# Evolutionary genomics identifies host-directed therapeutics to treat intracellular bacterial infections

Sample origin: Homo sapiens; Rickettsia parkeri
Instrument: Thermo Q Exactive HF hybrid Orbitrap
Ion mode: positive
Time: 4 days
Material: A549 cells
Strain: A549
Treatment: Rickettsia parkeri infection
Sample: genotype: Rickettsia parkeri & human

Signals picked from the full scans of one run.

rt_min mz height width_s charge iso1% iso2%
8.25 100.076 1.8e6 4 - - -
8.25 195.080 1.1e6 3 - - -
8.25 332.121 7.6e5 3 - - -
8.25 314.138 4.9e5 3 - - -
8.25 384.150 3.4e5 4 - - -
8.25 351.068 3.2e5 3 - - -
8.25 313.064 2.6e5 3 - - -
8.25 603.810 2.5e5 4 2 70 -
8.26 330.139 5.8e5 4 - - -
8.26 291.082 4.2e5 2 - - -
8.27 77.039 3.8e5 6 - - -
8.27 291.095 3.0e5 3 - - -
8.27 156.964 9.7e5 6 - - -
8.27 262.128 4.3e5 5 - - -
8.28 270.145 2.5e6 6 1 14 -
8.28 278.117 1.0e6 3 1 15 -
8.28 279.686 6.5e5 4 2 45 -
8.28 244.129 4.4e5 3 1 12 -
8.28 214.074 2.6e5 26 - - -
8.28 276.922 2.5e5 6 - - -
8.29 568.309 2.7e6 3 1 32 6
8.29 100.076 1.9e6 8 - - -
8.29 269.112 1.0e6 4 1 15 -
8.29 316.234 6.6e5 3 1 17 -
8.29 590.291 5.3e5 3 1 36 -
8.29 330.166 3.3e5 3 - - -
8.29 156.093 1.8e6 3 1 6 4
8.30 74.096 1.1e6 2 - - -
8.31 112.087 6.4e5 5 1 9 -
8.31 223.075 4.0e5 3 - - -
8.31 343.197 2.9e5 5 1 15 -
8.31 391.237 2.9e5 4 1 31 -
8.31 214.085 9.6e5 3 - - -
8.31 116.071 9.3e5 5 - - -
8.31 430.302 7.6e5 4 1 24 -
8.31 342.166 5.2e5 8 - - -
8.31 400.219 4.2e5 3 1 19 -
8.31 345.188 4.2e5 3 - - -
8.31 657.234 3.5e5 5 1 37 -
8.32 100.076 1.8e6 4 - - -
8.32 311.124 1.4e6 5 1 14 -
8.32 601.334 4.9e5 8 1 45 -
8.32 116.016 3.8e5 4 - - -
8.32 144.011 2.9e5 4 - - -
8.32 255.095 2.7e5 3 - - -
8.32 100.022 2.4e5 3 - - -
8.32 296.124 2.3e5 3 - - -
8.33 183.074 8.2e5 3 1 8 10
8.33 76.022 5.2e5 4 - - -
8.33 76.039 5.1e5 2 - - -
8.33 371.192 3.3e5 3 - - -
8.33 401.203 3.1e5 5 - - -
8.33 608.351 2.6e6 3 2 68 -
8.33 74.096 1.1e6 9 - - -
8.33 157.170 6.5e5 4 1 13 -
8.33 401.287 3.7e5 4 1 23 -
8.33 223.012 3.6e5 5 - - -
8.34 232.165 6.3e5 6 1 12 -
8.34 297.108 5.3e5 3 - - -
8.34 863.960 3.2e5 4 1 58 -
8.34 276.155 3.1e5 3 - - -
8.34 426.763 2.8e5 3 - - -
8.35 214.101 6.2e5 25 - - -
8.35 373.255 4.7e5 4 1 16 -
8.35 141.959 2.5e5 36 - - -
8.36 265.121 1.3e6 3 1 13 5
8.36 204.044 9.9e5 3 1 7 -
8.36 300.192 7.4e5 3 1 16 -
8.36 214.080 5.9e5 15 - - -
8.36 333.105 2.4e5 5 - - -
8.36 114.066 1.2e6 4 - - -
8.36 84.081 8.4e5 4 - - -
8.36 368.229 4.3e5 4 - - -
8.36 129.102 2.9e5 3 - - -
8.36 328.115 2.9e5 4 - - -
8.36 864.461 2.8e5 4 - - -
8.37 361.208 2.7e6 3 1 16 -
8.37 201.030 9.8e5 4 - - -
8.37 639.328 8.1e5 3 1 40 7
8.37 362.138 5.6e5 3 1 18 -
8.37 274.151 2.6e5 2 - - -
8.38 456.318 1.6e6 4 1 30 -
8.38 393.250 5.4e5 4 1 21 -
8.38 648.349 4.1e5 3 1 31 -
8.38 383.190 3.2e5 2 - - -
8.38 326.182 2.8e5 3 - - -
8.38 303.166 2.6e5 4 - - -
8.38 120.003 5.7e5 5 - - -
8.38 250.085 2.8e5 3 - - -
8.38 155.093 2.3e5 7 - - -
8.39 269.112 5.9e5 3 1 15 -
8.39 77.039 4.1e5 4 - - -
8.40 422.106 2.3e6 4 1 17 7
8.40 100.076 2.0e6 5 - - -
8.40 257.173 9.4e5 4 2 20 -
8.40 401.214 8.5e5 4 1 17 -
8.40 459.182 6.2e5 3 - - -
8.40 258.110 5.6e5 4 - - -
8.40 302.136 5.1e5 4 - - -
8.40 138.055 6.4e5 4 - - -
8.40 101.533 4.3e5 4 - - -
8.40 562.191 3.9e5 4 1 24 -
8.40 96.044 2.8e5 6 - - -
8.40 427.266 2.3e5 5 2 38 -
8.41 789.274 2.0e6 3 1 38 10
8.41 222.097 1.8e6 3 1 9 -
8.41 204.087 1.2e6 3 1 8 -
8.41 186.076 5.4e5 4 - - -
8.42 366.139 8.2e5 4 1 15 -
8.42 101.531 6.4e5 4 - - -
8.42 629.287 4.9e5 3 1 30 -
8.42 651.269 3.7e5 3 - - -
8.42 526.090 2.6e5 4 - - -
8.42 268.127 1.4e6 3 1 8 -
8.42 95.049 6.9e5 20 - - -
8.42 757.704 6.6e5 3 3 101 -
8.42 144.065 3.3e5 5 - - -
8.42 264.101 2.7e5 3 - - -
8.43 162.076 1.2e6 5 1 7 -
8.43 365.105 4.4e5 3 - - -
8.43 262.176 3.2e5 4 - - -
8.43 459.961 3.1e5 3 3 73 -
8.43 610.329 2.8e5 5 - - -
8.43 147.076 2.7e5 3 - - -
8.44 77.039 4.1e5 8 - - -
8.44 360.150 2.7e5 3 - - -
8.45 387.271 5.1e5 4 1 17 -
8.45 340.198 3.6e5 3 1 20 -
8.45 339.164 2.5e5 3 - - -
8.45 310.139 2.2e6 3 1 14 -
8.45 332.121 8.2e5 3 1 14 -
8.45 252.144 6.8e5 4 - - -
8.45 241.658 4.0e5 3 2 39 -
8.45 416.286 3.6e5 4 - - -
8.46 114.066 1.5e6 6 - - -
8.46 64.016 1.1e6 9 - - -
8.46 90.055 9.7e5 44 - - -
8.46 341.182 5.7e5 8 - - -
8.46 136.062 5.5e5 26 - - -
8.46 316.150 4.4e5 3 1 15 -
8.46 577.002 3.0e5 3 3 80 -
8.46 228.098 2.6e5 3 - - -
8.46 284.184 2.6e5 4 2 36 -
8.46 87.092 2.5e5 4 - - -
8.47 267.095 4.3e5 3 - - -
8.47 265.089 4.1e5 3 - - -
8.47 142.948 9.2e5 6 - - -
8.47 213.084 6.9e5 3 - - -
8.48 102.128 6.6e5 58 - - -
8.48 274.139 5.9e5 3 1 15 -
8.48 164.930 4.6e5 5 - - -
8.48 90.977 3.2e5 6 - - -
8.49 93.074 2.3e6 4 - - -
8.49 106.086 1.3e6 28 1 6 -
8.49 474.267 4.5e5 4 1 29 -
8.49 287.244 4.4e5 3 - - -
8.49 632.814 3.9e5 6 - - -
8.49 303.166 2.7e5 3 - - -
8.49 479.764 2.5e5 4 2 45 -
8.49 418.209 2.4e5 3 - - -
8.51 218.067 1.1e6 3 - - -
8.51 375.239 8.0e5 4 1 29 -
8.51 373.208 8.0e5 3 - - -
8.51 632.313 5.9e5 5 1 36 -
8.51 315.166 3.2e5 3 - - -
8.51 579.228 2.6e5 3 - - -
8.52 287.117 2.0e6 4 1 12 5
8.52 169.072 1.5e6 3 - - -
8.52 346.193 1.5e6 2 - - -
8.52 188.035 9.3e5 3 - - -
8.52 244.129 8.0e5 7 1 19 -
8.52 339.149 5.4e5 2 - - -
8.52 229.118 4.6e5 8 - - -
8.52 170.078 3.7e5 3 - - -
8.52 342.167 3.5e5 3 - - -
8.52 172.091 3.4e5 3 - - -
8.52 168.066 3.1e5 3 - - -
8.52 361.131 2.7e5 2 - - -
8.52 149.027 2.7e5 3 - - -
8.53 195.079 1.8e6 3 - - -
8.53 156.070 1.5e6 3 - - -
8.53 175.103 1.1e6 3 - - -
8.53 212.059 1.0e6 3 - - -
8.53 107.086 1.0e6 5 - - -
8.53 304.161 9.9e5 2 - - -
8.53 175.093 6.4e5 6 - - -
8.53 368.175 6.1e5 2 - - -
8.53 391.163 5.6e5 2 - - -
8.53 557.246 4.8e5 3 1 17 -
8.53 81.064 4.6e5 3 - - -
8.53 106.080 2.7e5 4 - - -
8.53 75.030 2.6e5 3 - - -
8.54 286.151 8.1e5 3 - - -
8.54 89.075 7.2e5 1 - - -
8.54 838.131 3.5e5 3 3 104 -
8.54 320.172 1.9e6 2 - - -
8.54 345.249 6.4e5 3 - - -
8.54 267.109 6.2e5 3 - - -
8.54 342.155 6.0e5 2 - - -
8.54 214.102 5.6e5 2 - - -
8.54 593.654 4.1e5 2 - - -
8.54 216.094 3.9e5 30 - - -
8.54 224.201 2.8e5 42 - - -
8.54 390.211 2.5e5 2 - - -
8.55 325.204 2.0e6 2 1 10 -
8.55 347.186 5.6e5 2 1 21 -
8.55 324.197 3.6e5 2 - - -
8.55 385.255 3.6e5 7 - - -
8.56 231.098 2.3e6 3 1 14 -
8.56 156.150 9.3e5 4 - - -
8.56 146.165 8.3e5 6 - - -
8.56 173.084 8.0e5 3 - - -
8.56 101.071 6.7e5 4 - - -
8.56 320.159 5.3e5 2 - - -
8.56 359.265 4.8e5 4 - - -
8.56 327.166 4.7e5 6 - - -
8.56 196.072 4.0e5 4 - - -
8.56 334.190 3.3e5 2 - - -
8.56 185.032 2.5e5 2 - - -
8.56 153.105 1.6e6 3 - - -
8.56 298.177 1.2e6 3 - - -
8.56 148.074 7.5e5 3 - - -
8.56 171.076 6.7e5 2 - - -
8.56 133.069 6.6e5 3 - - -
8.56 530.219 6.0e5 4 1 34 -
8.56 190.064 4.7e5 2 - - -
8.56 90.079 3.8e5 2 - - -
8.56 676.369 3.1e5 4 - - -
8.56 293.145 3.1e5 2 - - -
8.56 198.176 3.0e5 45 - - -
8.56 315.203 2.8e5 5 - - -
8.57 87.063 2.5e6 3 - - -
8.57 106.102 1.5e6 4 - - -
8.57 232.129 1.5e6 3 - - -
8.57 366.139 7.7e5 3 - - -
8.57 147.069 6.2e5 2 - - -
8.57 150.095 5.8e5 3 - - -
8.57 325.190 5.5e5 3 - - -
8.57 136.078 2.6e5 2 - - -
8.57 193.132 2.5e5 4 - - -
8.58 384.150 2.5e6 3 1 14 -
8.58 303.208 1.5e6 3 - - -
8.58 535.250 1.3e6 3 1 27 -
8.58 248.113 1.2e6 3 - - -
8.58 156.079 3.8e5 4 - - -
8.58 303.145 1.2e6 4 - - -
8.58 247.058 9.1e5 3 - - -
8.58 291.118 7.8e5 2 - - -
8.58 198.124 6.5e5 5 - - -
8.58 76.039 2.6e5 5 - - -
8.59 258.089 2.4e6 4 - - -
8.59 296.066 1.5e6 3 - - -
8.59 663.234 7.1e5 3 - - -
8.59 431.192 5.4e5 2 - - -
8.59 204.106 3.5e5 5 - - -
8.59 70.023 3.0e5 2 - - -
8.59 70.022 3.0e5 3 - - -
8.60 389.179 4.0e5 2 - - -
8.60 221.019 3.7e5 2 - - -
8.60 214.031 3.3e5 6 - - -
8.60 378.068 2.7e5 2 - - -
8.60 259.281 8.6e5 2 - - -
8.60 256.948 7.7e5 4 - - -
8.60 460.205 4.8e5 2 - - -
8.60 107.070 3.0e5 8 - - -
8.60 71.073 2.3e5 2 - - -
8.61 259.107 2.1e6 5 - - -
8.61 77.039 4.2e5 2 - - -
8.61 605.292 2.9e5 4 - - -
8.62 184.073 2.7e6 8 - - -
8.62 125.000 1.5e6 4 - - -
8.62 64.777 8.2e5 5 - - -
8.62 86.096 7.1e5 2 - - -
8.62 64.778 5.9e5 4 - - -
8.62 284.106 5.0e5 4 - - -
8.62 346.009 5.0e5 3 - - -
8.62 210.579 2.8e5 3 - - -
8.62 387.271 2.6e5 5 - - -
8.62 601.161 2.6e6 2 1 22 -
8.62 93.074 2.4e6 9 - - -
8.62 405.209 1.0e6 3 - - -
8.62 190.119 8.9e5 3 - - -
8.62 344.091 5.6e5 3 - - -
8.62 278.160 5.2e5 6 - - -
8.62 416.225 3.3e5 2 - - -
8.63 473.177 2.5e6 3 1 21 -
8.63 74.096 1.3e6 34 - - -
8.63 142.004 2.5e5 5 - - -
8.64 304.066 2.8e6 3 1 12 -
8.64 660.173 1.9e6 3 - - -
8.64 63.063 1.2e6 4 - - -
8.64 468.146 1.2e6 3 1 28 -
8.64 60.045 1.2e6 4 - - -
8.64 88.039 9.6e5 3 - - -
8.64 276.071 9.3e5 3 - - -
8.64 80.518 8.3e5 3 - - -
8.64 286.056 7.1e5 3 - - -
8.64 339.103 6.3e5 3 - - -
8.64 212.055 6.0e5 3 - - -
8.64 194.045 5.9e5 3 - - -
8.64 80.519 5.4e5 3 - - -
8.64 305.156 3.5e5 5 - - -
8.64 347.192 3.3e5 2 - - -
8.64 240.050 2.4e5 2 - - -
8.64 665.128 2.7e6 4 1 28 9
8.64 430.138 2.2e6 3 1 22 -
8.64 91.058 7.1e5 4 - - -
8.64 108.062 3.5e5 3 - - -
8.64 77.039 3.4e5 4 - - -
8.65 566.182 3.5e5 3 - - -
8.65 565.198 2.5e5 2 - - -
8.65 540.167 2.4e5 2 - - -
8.66 227.102 2.6e6 5 1 16 -
8.66 230.113 1.1e6 5 - - -
8.66 214.100 3.9e5 5 - - -
8.66 120.065 3.4e5 2 - - -
8.66 360.032 2.3e5 5 - - -
8.67 255.145 1.3e6 3 - - -
8.67 289.206 7.2e5 4 - - -
8.67 196.159 2.5e5 6 - - -
8.68 621.336 1.3e6 6 2 86 -
8.68 276.155 1.3e6 3 1 13 -
8.68 120.066 4.5e5 2 - - -
8.68 512.172 3.3e5 3 - - -
8.68 289.150 3.1e5 3 - - -
8.68 88.112 2.6e5 52 - - -
8.69 123.055 2.8e6 83 - - -
8.69 106.086 1.4e6 15 - - -
8.69 162.076 1.1e6 6 - - -
8.69 258.144 8.5e5 3 - - -
8.69 83.060 4.8e5 11 - - -
8.69 590.314 4.0e5 2 1 27 -
8.69 457.112 3.6e5 4 - - -
8.69 373.701 2.6e5 2 2 66 -
8.69 314.147 2.4e5 31 - - -
8.69 118.086 2.2e6 46 - - -
8.69 269.161 2.0e6 3 - - -
8.69 87.055 1.0e6 2 - - -
8.69 171.005 8.1e5 7 - - -
8.69 88.076 6.1e5 55 - - -
8.69 144.982 3.9e5 50 - - -
8.69 188.032 2.7e5 4 - - -
8.70 454.130 2.1e6 3 1 18 -
8.70 364.724 2.6e5 3 - - -
8.71 98.984 1.6e6 9 - - -
8.71 87.055 1.3e6 2 - - -
8.71 116.034 9.1e5 3 - - -
8.71 155.043 7.5e5 3 - - -
8.71 214.969 2.5e5 15 - - -
8.71 341.003 2.5e5 2 - - -
8.71 322.106 3.9e5 4 - - -
8.72 319.140 1.5e6 5 1 17 -
8.72 362.985 4.7e5 6 - - -
8.72 304.150 3.5e5 6 - - -
8.73 88.070 4.4e5 3 - - -
8.73 329.206 2.5e5 5 2 47 -
8.73 214.102 6.3e5 7 - - -
8.74 322.187 2.5e6 5 1 14 -
8.74 472.149 7.5e5 4 1 22 -
8.74 361.198 4.8e5 6 - - -
8.74 210.058 3.3e5 7 - - -
8.74 157.061 2.6e5 10 - - -
8.74 88.112 2.4e5 16 - - -
8.75 469.130 2.7e6 4 1 23 -
8.75 302.218 2.3e6 3 1 14 -
8.75 361.183 2.2e6 3 1 18 -
8.75 85.048 1.5e6 3 - - -
8.75 149.058 1.4e6 3 - - -
8.75 192.987 1.2e6 5 - - -
8.75 132.062 7.9e5 3 - - -
8.75 359.240 7.9e5 5 - - -
8.75 171.076 6.3e5 3 - - -
8.75 295.113 6.3e5 2 - - -
8.75 85.028 6.1e5 2 - - -
8.75 359.265 4.5e5 6 - - -
8.75 298.132 4.4e5 2 - - -
8.75 414.271 3.2e5 3 - - -
8.75 377.203 3.1e5 3 - - -
8.75 628.329 2.6e5 7 - - -
8.75 340.040 2.5e5 3 - - -
8.75 252.639 7.6e5 3 2 51 -
8.75 131.034 7.3e5 2 - - -
8.75 170.042 6.5e5 2 - - -
8.75 318.058 5.2e5 3 - - -
8.75 200.103 4.0e5 4 - - -
8.75 302.134 3.8e5 3 - - -
8.76 355.755 4.9e5 7 - - -
8.76 286.140 3.4e5 7 - - -
8.77 423.728 1.0e6 2 2 35 -
8.77 332.692 5.2e5 4 2 47 -
8.78 474.287 3.6e5 6 - - -
8.78 192.138 3.1e5 66 - - -
8.78 113.071 2.1e6 1 - - -
8.78 201.087 6.4e5 5 - - -
8.78 212.074 3.9e5 76 - - -
8.78 600.298 2.4e5 3 - - -
8.79 221.113 1.6e6 4 1 11 -
8.79 86.060 2.4e5 10 - - -
8.80 133.097 4.0e5 4 - - -
8.80 474.789 3.3e5 5 - - -
